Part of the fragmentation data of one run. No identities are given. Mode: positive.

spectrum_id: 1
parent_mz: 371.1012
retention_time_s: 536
peaks:
  149.0419: 12
  167.0549: 11
  266.9965: 38
  268.9781: 23
  281.0518: 14
  283.0262: 13
  285.0084: 100
  286.0102: 17
  287.0107: 11
  299.0608: 51

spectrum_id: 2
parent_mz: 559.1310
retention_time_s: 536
peaks:
  223.0629: 17
  225.0582: 15
  227.0392: 8
  287.0050: 8
  299.0616: 10
  301.0591: 14
  356.0685: 8
  357.0691: 20
  358.0691: 8
  559.1320: 100

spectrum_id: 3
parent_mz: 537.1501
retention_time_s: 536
peaks:
  223.0621: 53
  225.0436: 41
  266.9976: 16
  281.0491: 17
  285.0091: 80
  299.0602: 71
  355.0691: 100
  356.0704: 40
  357.0671: 25
  371.1005: 22

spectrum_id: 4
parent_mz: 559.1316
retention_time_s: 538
peaks:
  223.0630: 15
  224.0644: 7
  225.0592: 15
  227.0381: 8
  285.0084: 7
  287.0076: 11
  299.0594: 7
  301.0584: 11
  357.0689: 17
  559.1317: 100

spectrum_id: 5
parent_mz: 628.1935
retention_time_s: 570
peaks:
  223.0625: 54
  225.0429: 22
  281.0504: 14
  285.0085: 34
  299.0605: 43
  355.0693: 100
  356.0695: 29
  357.0683: 22
  359.0270: 18
  371.1008: 23

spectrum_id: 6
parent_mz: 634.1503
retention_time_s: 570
peaks:
  223.0615: 6
  224.0653: 4
  225.0555: 5
  287.0085: 7
  301.0572: 7
  355.0699: 4
  356.0715: 7
  357.0672: 13
  358.0634: 8
  634.1520: 100

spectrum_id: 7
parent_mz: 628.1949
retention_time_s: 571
peaks:
  223.0629: 52
  224.0641: 12
  225.0415: 26
  285.0075: 31
  299.0606: 49
  355.0692: 100
  356.0684: 34
  357.0670: 22
  359.0269: 22
  371.0993: 22

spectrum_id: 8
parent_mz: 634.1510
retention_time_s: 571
peaks:
  223.0639: 5
  224.0633: 5
  225.0413: 5
  299.0630: 6
  355.0689: 8
  357.0670: 17
  358.0683: 8
  359.0622: 6
  361.0260: 5
  634.1515: 100

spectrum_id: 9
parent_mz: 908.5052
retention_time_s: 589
peaks:
  104.1065: 3
  268.0027: 3
  303.9854: 7
  305.9795: 100
  306.9821: 17
  307.9803: 7
  603.5343: 7
  604.5413: 5
  906.5236: 5
  908.5105: 45

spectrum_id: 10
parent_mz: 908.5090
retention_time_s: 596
peaks:
  283.9995: 5
  289.9852: 3
  303.9819: 7
  305.9801: 100
  306.9807: 14
  307.9789: 5
  604.5450: 5
  626.2456: 3
  906.5182: 3
  908.5098: 41

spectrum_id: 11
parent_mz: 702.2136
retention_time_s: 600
peaks:
  223.0617: 41
  225.0418: 17
  285.0095: 30
  299.0608: 40
  355.0693: 100
  356.0702: 31
  357.0663: 18
  359.0270: 37
  371.1019: 26
  429.0884: 20

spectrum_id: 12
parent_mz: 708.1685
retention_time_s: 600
peaks:
  223.0631: 5
  287.0074: 4
  301.0609: 6
  355.0729: 5
  356.0714: 6
  357.0664: 9
  358.0659: 6
  361.0231: 6
  362.0269: 4
  708.1703: 100

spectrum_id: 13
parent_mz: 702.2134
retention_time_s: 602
peaks:
  223.0621: 39
  285.0094: 30
  299.0601: 54
  355.0689: 100
  356.0685: 34
  357.0669: 20
  359.0272: 44
  371.1000: 25
  429.0887: 20
  603.5338: 20

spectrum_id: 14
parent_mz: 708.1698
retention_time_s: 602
peaks:
  287.0086: 5
  299.0635: 8
  301.0598: 6
  356.0685: 11
  357.0663: 11
  358.0675: 6
  373.0986: 6
  704.5887: 7
  705.6022: 6
  708.1694: 100

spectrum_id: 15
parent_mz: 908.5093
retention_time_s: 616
peaks:
  289.9840: 3
  303.9815: 6
  305.9796: 100
  306.9828: 15
  307.9783: 5
  603.5320: 4
  604.5297: 3
  906.5101: 3
  908.5071: 41

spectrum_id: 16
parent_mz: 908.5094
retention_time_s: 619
peaks:
  289.9829: 3
  303.9875: 8
  305.9793: 100
  306.9820: 17
  307.9812: 5
  603.5356: 6
  604.5361: 3
  605.5466: 4
  906.5303: 3
  908.5071: 41

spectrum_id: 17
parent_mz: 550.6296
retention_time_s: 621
peaks:
  298.3495: 5
  550.6284: 100

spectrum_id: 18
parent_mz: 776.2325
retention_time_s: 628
peaks:
  223.0624: 42
  285.0098: 24
  299.0611: 50
  355.0690: 100
  356.0678: 36
  357.0671: 21
  359.0284: 37
  371.1017: 35
  372.1014: 19
  429.0899: 21

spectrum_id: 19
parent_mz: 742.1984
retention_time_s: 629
peaks:
  149.0439: 40
  167.0543: 31
  239.0930: 33
  281.0504: 32
  299.0615: 100
  300.0613: 28
  355.0706: 25
  359.0276: 66
  415.0378: 31
  605.5490: 24

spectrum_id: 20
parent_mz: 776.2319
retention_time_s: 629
peaks:
  223.0623: 32
  281.0507: 16
  285.0079: 23
  299.0608: 42
  355.0685: 100
  356.0698: 33
  357.0656: 18
  359.0277: 33
  371.1006: 31
  429.0894: 23

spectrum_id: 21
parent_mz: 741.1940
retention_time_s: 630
peaks:
  149.0434: 44
  167.0540: 34
  225.0431: 23
  239.0940: 32
  281.0490: 29
  299.0606: 100
  300.0630: 27
  359.0273: 48
  360.0293: 19
  415.0350: 27

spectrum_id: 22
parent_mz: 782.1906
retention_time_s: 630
peaks:
  184.0721: 100
  185.0752: 2
  357.0679: 3
  782.1877: 13

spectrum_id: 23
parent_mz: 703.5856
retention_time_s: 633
peaks:
  265.2560: 7
  397.3271: 7
  453.3963: 6
  575.5064: 17
  602.5137: 6
  603.5332: 37
  604.5411: 17
  605.5439: 7
  701.5956: 8
  703.5859: 100

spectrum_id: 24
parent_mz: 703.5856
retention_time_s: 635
peaks:
  263.2385: 6
  339.2771: 7
  411.3353: 5
  425.3530: 7
  575.5093: 10
  593.5502: 8
  603.5342: 37
  604.5376: 20
  605.5391: 7
  703.5875: 100

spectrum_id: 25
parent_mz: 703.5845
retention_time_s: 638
peaks:
  155.0042: 4
  263.2386: 5
  265.2526: 4
  339.2902: 4
  365.1059: 5
  575.5019: 11
  576.5046: 4
  603.5331: 34
  604.5411: 14
  703.5846: 100

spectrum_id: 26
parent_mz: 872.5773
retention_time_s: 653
peaks:
  533.3344: 5
  703.5845: 77
  704.5882: 50
  705.5844: 5
  729.5982: 9
  808.5630: 5
  849.5711: 5
  869.7287: 5
  870.6056: 5
  872.5778: 100

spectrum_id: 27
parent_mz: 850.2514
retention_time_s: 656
peaks:
  223.0623: 19
  285.0088: 19
  299.0605: 37
  355.0698: 100
  356.0691: 35
  357.0690: 19
  359.0284: 30
  371.1004: 40
  372.1012: 14
  429.0881: 25

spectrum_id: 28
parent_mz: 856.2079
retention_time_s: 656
peaks:
  223.0614: 10
  299.0609: 16
  300.0628: 11
  355.0693: 26
  356.0697: 27
  357.0665: 36
  358.0692: 10
  359.0303: 12
  373.0992: 13
  856.2075: 100

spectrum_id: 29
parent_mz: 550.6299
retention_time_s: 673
peaks:
  550.6281: 100

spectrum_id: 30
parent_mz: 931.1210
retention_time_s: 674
peaks:
  475.2847: 5
  649.4089: 6
  765.5178: 5
  824.5413: 5
  931.1185: 100

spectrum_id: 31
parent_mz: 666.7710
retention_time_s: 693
peaks:
  336.2065: 8
  481.3182: 7
  651.4311: 8
  651.7696: 13
  652.1068: 10
  652.4376: 7
  666.7693: 100

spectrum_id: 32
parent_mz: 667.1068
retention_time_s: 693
peaks:
  311.2996: 8
  417.2469: 5
  510.3349: 6
  651.4390: 9
  651.7700: 5
  652.1045: 8
  667.1052: 100

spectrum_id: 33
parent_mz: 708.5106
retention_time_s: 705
peaks:
  439.2038: 11
  495.2632: 60
  496.2701: 24
  551.3271: 72
  552.3358: 42
  607.3912: 94
  608.3977: 37
  609.3994: 9
  663.4545: 100
  664.4587: 34

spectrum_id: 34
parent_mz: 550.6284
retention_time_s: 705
peaks:
  207.0294: 4
  550.6306: 100

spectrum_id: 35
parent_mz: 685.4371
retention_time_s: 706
peaks:
  685.4376: 100

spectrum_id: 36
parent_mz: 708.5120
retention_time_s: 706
peaks:
  495.2672: 79
  496.2664: 17
  551.3292: 94
  552.3330: 32
  553.3354: 12
  607.3920: 100
  608.3951: 57
  663.4545: 83
  664.4567: 42
  665.4625: 12

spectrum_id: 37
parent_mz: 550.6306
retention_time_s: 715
peaks:
  207.0271: 4
  550.6289: 100

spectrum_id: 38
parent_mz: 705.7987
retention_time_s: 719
peaks:
  417.2421: 5
  423.2626: 8
  495.2690: 6
  607.3936: 5
  690.4627: 9
  702.9844: 5
  703.2244: 7
  703.4915: 7
  705.8024: 100

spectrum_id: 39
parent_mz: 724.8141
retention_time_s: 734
peaks:
  452.2816: 7
  597.3925: 7
  603.5345: 20
  625.5168: 14
  685.4371: 69
  686.4385: 32
  687.4467: 7
  709.8165: 6
  722.4806: 7
  724.8117: 100

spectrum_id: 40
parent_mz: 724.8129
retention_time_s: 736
peaks:
  510.3308: 6
  603.5417: 11
  604.5364: 5
  625.5286: 14
  685.4370: 46
  686.4418: 27
  709.4760: 12
  709.8098: 11
  710.4773: 7
  724.8133: 100

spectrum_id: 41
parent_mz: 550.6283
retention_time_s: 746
peaks:
  550.6292: 100

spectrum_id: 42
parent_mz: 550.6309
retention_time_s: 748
peaks:
  298.3437: 5
  550.6310: 100

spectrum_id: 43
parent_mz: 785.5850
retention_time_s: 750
peaks:
  184.0721: 31
  439.3791: 9
  545.4527: 4
  717.6008: 100
  718.6053: 52
  719.6003: 10

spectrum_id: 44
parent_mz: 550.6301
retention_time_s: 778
peaks:
  550.5147: 3
  550.6299: 100

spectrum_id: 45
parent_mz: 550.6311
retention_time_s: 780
peaks:
  550.6307: 100

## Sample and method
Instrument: maXis
Run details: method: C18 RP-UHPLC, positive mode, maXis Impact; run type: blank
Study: GFOP - Food - Plate23 candy complex
Accession: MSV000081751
